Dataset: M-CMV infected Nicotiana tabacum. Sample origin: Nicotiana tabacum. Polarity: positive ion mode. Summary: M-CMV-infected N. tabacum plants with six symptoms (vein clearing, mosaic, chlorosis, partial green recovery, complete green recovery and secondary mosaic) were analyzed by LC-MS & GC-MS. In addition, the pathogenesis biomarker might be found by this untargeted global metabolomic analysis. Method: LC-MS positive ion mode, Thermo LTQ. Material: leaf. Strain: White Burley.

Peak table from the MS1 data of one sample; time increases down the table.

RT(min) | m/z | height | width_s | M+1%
1.22 | 223.1 | 3.9e4 | 6 | -
1.22 | 192.3 | 2.0e4 | 3 | -
1.22 | 354.9 | 2.0e4 | 2 | -
1.22 | 362.0 | 1.8e4 | 7 | -
1.22 | 354.4 | 1.7e4 | 2 | -
1.22 | 278.1 | 1.5e4 | 3 | -
1.23 | 110.9 | 2.2e4 | 6 | -
1.24 | 80.2 | 2.0e4 | 5 | -
1.24 | 247.0 | 1.4e4 | 5 | -
1.25 | 174.1 | 1.7e4 | 4 | -
1.25 | 473.9 | 1.1e4 | 3 | -
1.25 | 160.2 | 4.8e4 | 4 | -
1.25 | 170.1 | 3.8e4 | 3 | -
1.25 | 138.1 | 2.9e4 | 2 | -
1.25 | 401.7 | 1.8e4 | 4 | -
1.26 | 522.1 | 1.8e4 | 3 | 32
1.26 | 363.4 | 1.5e4 | 2 | -
1.27 | 352.3 | 2.5e4 | 2 | -
1.27 | 406.9 | 2.1e4 | 4 | -
1.27 | 258.3 | 1.7e4 | 2 | -
1.27 | 364.1 | 1.5e4 | 4 | -
1.27 | 615.1 | 1.1e4 | 4 | 34
1.27 | 353.2 | 1.1e4 | 2 | -
1.27 | 154.1 | 1.1e4 | 4 | -
1.27 | 215.1 | 5.8e4 | 6 | -
1.27 | 292.2 | 3.8e4 | 2 | 28
1.27 | 225.0 | 2.1e4 | 4 | -
1.27 | 436.1 | 1.4e4 | 3 | -
1.27 | 237.0 | 1.3e4 | 6 | -
1.27 | 126.1 | 1.3e4 | 2 | -
1.28 | 316.1 | 3.9e4 | 2 | 24
1.28 | 224.1 | 2.6e4 | 6 | -
1.28 | 171.2 | 2.5e4 | 6 | -
1.28 | 321.2 | 1.1e4 | 2 | -
1.28 | 442.1 | 1.0e4 | 2 | -
1.29 | 323.7 | 4.1e4 | 4 | 32
1.29 | 341.3 | 2.7e4 | 2 | 28
1.29 | 227.1 | 2.5e4 | 4 | -
1.29 | 344.3 | 1.7e4 | 2 | -
1.29 | 346.3 | 1.5e4 | 2 | -
